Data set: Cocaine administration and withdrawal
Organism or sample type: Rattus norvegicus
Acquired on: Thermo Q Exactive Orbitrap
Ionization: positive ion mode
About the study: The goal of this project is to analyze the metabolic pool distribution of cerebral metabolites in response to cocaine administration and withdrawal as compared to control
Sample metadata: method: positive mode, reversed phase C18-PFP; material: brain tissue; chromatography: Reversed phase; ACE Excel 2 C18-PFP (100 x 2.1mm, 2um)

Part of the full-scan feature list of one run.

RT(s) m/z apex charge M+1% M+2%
177 873.0 3.1e4 - - -
177 718.8 2.9e4 - - -
177 477.9 2.9e4 - - -
177 752.4 9.4e4 1 30 -
177 705.5 8.2e4 - - -
177 233.2 7.2e4 - - -
177 886.7 6.4e4 1 83 -
177 615.6 5.8e4 - - -
177 761.8 5.3e4 1 53 -
177 893.1 5.2e4 - - -
177 903.0 4.9e4 - - -
177 924.0 4.6e4 - - -
177 529.7 4.5e4 - - -
177 849.7 4.3e4 - - -
177 712.4 4.2e4 - - -
177 602.9 3.8e4 - - -
177 755.1 3.7e4 - - -
177 664.0 3.7e4 - - -
177 965.2 3.6e4 - - -
177 446.1 3.2e4 - - -
177 502.2 2.9e4 - - -
177 747.7 1.1e5 - - -
177 732.8 7.3e4 - - -
177 715.1 6.1e4 1 57 -
177 902.2 5.3e4 - - -
177 635.9 4.8e4 - - -
177 994.2 4.3e4 - - -
177 791.5 4.1e4 - - -
177 951.1 3.7e4 - - -
177 744.1 3.7e4 - - -
177 563.6 3.5e4 - - -
177 836.7 3.3e4 - - -
177 766.3 3.1e4 - - -
178 918.0 1.4e5 - - -
178 891.2 9.8e4 - - -
178 745.9 7.5e4 - - -
178 653.5 7.4e4 - - -
178 655.6 6.3e4 - - -
178 650.2 5.2e4 - - -
178 623.9 4.2e4 - - -
178 210.1 3.7e4 - - -
178 749.8 3.7e4 - - -
178 769.8 3.3e4 - - -
178 622.2 3.0e4 - - -
178 782.7 3.0e4 - - -
178 972.4 1.4e5 - - -
178 588.2 1.2e5 - - -
178 817.1 1.0e5 - - -
178 613.6 1.0e5 - - -
178 733.2 8.6e4 - - -
178 814.1 7.9e4 - - -
178 624.7 6.1e4 - - -
178 712.8 5.3e4 - - -
178 910.8 5.3e4 - - -
178 845.4 5.1e4 - - -
178 846.4 4.6e4 - - -
178 707.7 3.5e4 - - -
178 858.4 3.0e4 - - -
179 341.4 7.3e4 1 22 -
179 615.2 7.3e4 1 26 -
179 602.0 7.1e4 - - -
179 686.6 6.8e4 - - -
179 651.5 6.5e4 - - -
179 909.2 5.6e4 - - -
179 605.4 5.3e4 - - -
179 870.5 4.9e4 - - -
179 915.6 4.3e4 - - -
179 593.8 4.3e4 - - -
179 677.0 3.7e4 1 69 -
179 644.5 3.6e4 - - -
179 874.4 3.3e4 - - -
179 955.8 3.1e4 - - -
179 511.0 1.5e5 - - -
179 591.6 1.2e5 - - -
179 816.4 8.9e4 - - -
179 632.7 8.6e4 - - -
179 843.4 7.3e4 - - -
179 587.2 6.2e4 - - -
179 813.5 6.0e4 - - -
179 640.4 6.0e4 - - -
179 659.5 5.6e4 1 62 -
179 666.8 5.0e4 - - -
179 243.2 4.0e4 - - -
179 819.6 3.6e4 - - -
179 262.1 3.5e4 - - -
179 706.7 3.5e4 - - -
179 859.5 3.2e4 - - -
179 977.0 3.1e4 - - -
179 986.5 2.9e4 - - -
179 722.5 1.1e5 - - -
179 580.0 8.2e4 - - -
179 843.1 6.4e4 - - -
179 801.4 6.1e4 - - -
179 671.5 4.9e4 - - -
179 589.2 3.7e4 - - -
180 695.9 8.5e4 - - -
180 809.4 4.6e4 - - -
180 253.5 4.6e4 - - -
180 254.2 4.5e4 - - -
180 688.3 4.3e4 - - -
180 688.8 4.0e4 - - -
180 721.0 3.6e4 - - -
180 631.3 3.6e4 - - -
180 579.6 3.5e4 - - -
180 758.3 8.0e4 - - -
180 722.0 7.9e4 - - -
180 808.0 4.8e4 - - -
180 545.7 4.5e4 - - -
180 927.0 4.1e4 - - -
180 917.1 3.4e4 - - -
180 319.4 3.1e4 - - -
181 608.3 5.7e4 - - -
181 604.3 4.7e4 - - -
181 717.9 4.0e4 - - -
181 899.4 3.2e4 - - -
181 984.2 2.9e4 - - -
181 973.5 7.4e4 - - -
181 592.5 5.0e4 - - -
181 947.8 3.7e4 - - -
181 896.6 3.4e4 - - -
181 216.1 8.9e4 - - -
181 211.2 8.2e4 - - -
181 346.3 7.6e4 - - -
181 808.3 5.7e4 - - -
181 347.3 5.3e4 - - -
181 711.4 5.1e4 - - -
181 280.3 4.6e4 - - -
181 827.4 4.0e4 1 77 -
181 348.3 3.7e4 - - -
181 632.2 3.4e4 - - -
181 274.2 3.4e4 - - -
181 569.0 3.3e4 - - -
181 865.2 3.0e4 - - -
181 937.0 2.9e4 - - -
182 595.4 1.4e5 - - -
182 787.1 8.0e4 - - -
182 897.5 7.7e4 - - -
182 637.0 5.7e4 - - -
182 814.7 5.3e4 - - -
182 740.8 4.7e4 - - -
182 358.2 4.6e4 - - -
182 359.3 4.0e4 - - -
182 841.8 4.0e4 - - -
182 225.2 4.0e4 - - -
182 779.3 4.0e4 - - -
182 803.6 3.7e4 - - -
182 621.4 3.6e4 - - -
182 571.4 3.6e4 - - -
182 789.2 3.4e4 - - -
182 589.9 1.3e5 - - -
182 673.4 1.2e5 - - -
182 740.1 7.1e4 - - -
182 760.3 5.8e4 - - -
182 948.3 4.2e4 - - -
182 945.2 3.2e4 - - -
182 648.3 3.1e4 - - -
182 605.8 3.0e4 - - -
183 744.5 1.3e5 - - -
183 678.7 7.9e4 - - -
183 780.5 7.0e4 - - -
183 759.9 6.7e4 - - -
183 782.9 4.6e4 - - -
183 993.5 4.4e4 - - -
183 614.4 4.3e4 - - -
183 692.7 3.9e4 - - -
183 956.3 3.8e4 - - -
183 986.9 3.2e4 - - -
183 764.7 3.1e4 - - -
183 984.8 3.1e4 - - -
183 778.3 1.2e5 - - -
183 756.0 9.0e4 1 64 -
183 322.2 6.3e4 1 29 -
183 704.4 5.7e4 - - -
183 805.5 4.3e4 - - -
183 713.9 4.1e4 - - -
183 657.4 4.0e4 - - -
183 628.5 3.9e4 - - -
183 576.6 3.7e4 - - -
183 758.9 3.5e4 - - -
183 925.8 3.4e4 - - -
183 503.1 3.0e4 - - -
183 770.1 1.0e5 - - -
183 666.4 9.9e4 1 49 21
183 95.8 9.6e4 - - -
183 898.1 8.3e4 - - -
183 806.4 6.0e4 1 71 -
183 782.3 6.0e4 - - -
183 550.4 5.0e4 - - -
183 698.2 4.6e4 - - -
183 796.4 4.4e4 - - -
183 654.0 4.0e4 - - -
183 969.9 3.6e4 - - -
183 876.8 3.2e4 - - -
183 615.6 3.2e4 - - -
183 705.8 3.0e4 - - -
184 811.4 1.1e5 1 59 -
184 765.4 7.7e4 - - -
184 784.1 7.4e4 - - -
184 974.3 6.0e4 1 72 -
184 964.7 5.7e4 - - -
184 332.2 4.1e4 - - -
184 647.1 3.7e4 - - -
184 791.2 3.4e4 - - -
184 820.8 3.3e4 - - -
184 943.4 3.0e4 - - -
184 776.5 8.5e4 - - -
184 778.1 7.5e4 - - -
184 989.0 3.2e4 - - -
184 957.1 2.9e4 - - -
185 592.0 8.1e4 - - -
185 795.6 7.1e4 - - -
185 724.7 5.6e4 - - -
185 831.9 4.3e4 - - -
185 966.3 4.3e4 - - -
185 747.1 4.1e4 - - -
185 649.5 4.1e4 - - -
185 307.4 3.7e4 - - -
185 872.9 3.5e4 - - -
185 619.3 3.4e4 - - -
185 731.2 8.5e4 - - -
185 795.0 6.3e4 - - -
185 931.4 6.2e4 1 52 -
185 275.1 4.5e4 - - -
185 674.8 4.2e4 - - -
185 95.1 3.4e4 - - -
185 907.4 3.2e4 - - -
185 872.5 3.0e4 - - -
185 821.3 3.0e4 - - -
186 578.7 8.7e4 - - -
186 749.1 5.1e4 - - -
186 585.4 5.0e4 - - -
186 802.8 3.7e4 - - -
186 617.6 3.1e4 - - -
186 504.4 3.1e4 - - -
186 643.6 3.0e4 - - -
186 792.1 2.9e4 - - -
186 877.3 8.0e4 - - -
186 777.2 7.6e4 - - -
186 641.8 5.4e4 - - -
186 818.9 5.1e4 - - -
186 826.7 4.2e4 - - -
186 600.5 4.0e4 - - -
186 825.7 3.9e4 - - -
186 675.5 3.3e4 - - -
186 261.2 3.1e4 - - -
186 553.8 3.1e4 - - -
186 766.3 8.8e4 - - -
186 828.8 6.9e4 - - -
186 702.2 6.7e4 1 41 -
186 750.1 6.4e4 - - -
186 817.1 6.2e4 1 82 -
186 273.1 5.3e4 - - -
186 808.0 4.6e4 - - -
186 841.6 3.8e4 - - -
186 676.6 3.0e4 - - -
187 763.4 1.1e5 1 52 -
187 774.8 1.0e5 - - -
187 652.5 7.2e4 1 45 -
187 156.1 6.5e4 - - -
187 507.8 5.2e4 - - -
187 155.1 5.0e4 - - -
187 853.8 4.9e4 - - -
187 822.3 4.4e4 - - -
187 746.0 4.4e4 - - -
187 831.1 3.7e4 - - -
187 836.0 3.5e4 - - -
187 790.4 3.3e4 - - -
187 611.2 3.3e4 - - -
187 658.6 3.3e4 - - -
187 631.7 3.1e4 - - -
187 851.7 3.1e4 - - -
187 834.3 3.0e4 - - -
187 878.8 2.9e4 - - -
187 449.6 1.3e5 - - -
187 815.2 1.2e5 - - -
187 95.6 9.7e4 - - -
187 171.0 8.9e4 - - -
187 711.2 5.9e4 - - -
187 774.0 5.6e4 - - -
187 858.2 5.4e4 - - -
187 801.9 4.5e4 - - -
187 881.6 4.3e4 - - -
187 833.6 4.1e4 1 68 -
187 784.4 3.6e4 - - -
187 672.2 3.4e4 - - -
187 977.6 3.4e4 - - -
187 968.2 3.1e4 1 93 -
187 612.1 2.9e4 - - -
187 810.7 1.3e5 1 25 -
187 726.7 1.3e5 1 31 -
187 454.9 1.2e5 - - -
187 785.3 1.1e5 - - -
187 649.2 1.1e5 - - -
187 378.1 9.9e4 1 26 -
187 138.2 9.1e4 - - -
187 823.0 8.7e4 - - -
187 824.1 8.5e4 1 72 -
187 741.7 7.8e4 - - -
187 283.9 7.2e4 1 26 -
187 737.4 6.9e4 - - -
187 173.0 6.4e4 - - -
187 375.5 5.9e4 - - -
187 961.8 5.5e4 - - -
187 799.0 4.8e4 - - -
187 954.2 4.8e4 1 57 -
187 798.1 4.7e4 - - -
187 748.0 4.2e4 - - -
187 755.6 3.9e4 - - -
187 588.3 3.8e4 - - -
187 348.2 3.6e4 - - -
187 665.0 3.6e4 - - -
187 740.6 3.3e4 - - -
187 276.1 3.2e4 - - -
188 726.9 1.2e5 1 33 -
188 798.5 8.3e4 - - -
188 773.0 4.9e4 - - -
188 648.1 4.8e4 - - -
188 870.2 4.2e4 - - -
188 659.7 4.2e4 - - -
188 636.4 4.0e4 - - -
188 691.4 3.7e4 - - -
188 868.5 3.6e4 - - -
188 993.3 1.4e5 1 69 -
188 829.9 5.2e4 - - -
188 607.9 4.7e4 - - -
188 346.3 4.1e4 - - -
188 783.7 3.9e4 - - -
188 718.3 3.8e4 - - -
188 868.2 3.8e4 - - -
188 304.2 3.7e4 - - -
188 690.1 3.3e4 - - -
188 921.5 3.2e4 - - -
188 850.9 2.9e4 - - -
188 969.4 2.9e4 - - -
189 854.5 1.1e5 - - -
189 683.8 1.1e5 - - -
189 771.1 8.1e4 1 72 -
189 188.1 4.4e4 - - -
189 506.3 4.1e4 - - -
189 943.4 3.6e4 - - -
189 863.7 3.4e4 - - -
189 592.5 3.1e4 - - -
189 502.6 3.1e4 - - -
189 957.5 3.1e4 - - -
189 512.0 3.0e4 - - -
189 780.1 2.9e4 - - -
189 809.9 6.2e4 - - -
189 773.6 6.1e4 - - -
189 681.0 6.1e4 - - -
189 883.2 5.2e4 - - -
189 728.3 5.0e4 - - -
189 729.2 5.0e4 - - -
189 896.3 4.2e4 - - -
189 803.5 3.9e4 - - -
189 725.7 3.5e4 - - -
189 686.7 3.2e4 - - -
189 853.3 3.2e4 - - -
189 655.7 3.1e4 - - -
189 847.3 3.0e4 - - -
189 885.9 3.0e4 - - -
189 586.6 3.0e4 - - -
189 625.0 3.0e4 - - -
189 293.2 1.4e5 1 30 -
189 694.8 9.8e4 1 44 -
189 925.9 9.5e4 - - -
189 908.5 8.6e4 1 40 -
189 594.3 6.5e4 - - -
189 755.0 6.4e4 - - -
189 502.2 6.2e4 - - -
189 770.3 5.2e4 - - -
189 172.2 5.1e4 - - -
189 900.4 4.9e4 - - -
189 708.2 4.6e4 - - -
189 664.0 4.6e4 - - -
189 910.4 4.3e4 - - -
189 216.2 4.2e4 - - -
189 751.5 4.2e4 - - -
189 677.1 3.7e4 - - -
189 424.2 3.5e4 - - -
189 830.7 3.2e4 - - -
189 723.9 3.2e4 - - -
189 128.2 3.0e4 - - -
189 797.1 2.9e4 - - -
190 249.3 9.7e4 - - -
190 897.0 4.6e4 - - -
190 228.1 3.4e4 - - -
190 176.1 3.4e4 - - -
190 634.1 3.3e4 - - -
190 944.5 3.0e4 - - -
190 697.1 2.9e4 - - -
190 715.5 7.1e4 - - -
190 841.5 4.1e4 - - -
190 734.1 4.0e4 - - -
190 844.5 3.1e4 - - -
190 639.3 2.9e4 - - -
190 561.6 2.9e4 - - -
191 769.2 4.5e4 - - -
191 748.9 4.1e4 - - -
191 767.3 3.8e4 - - -
191 622.8 3.8e4 - - -
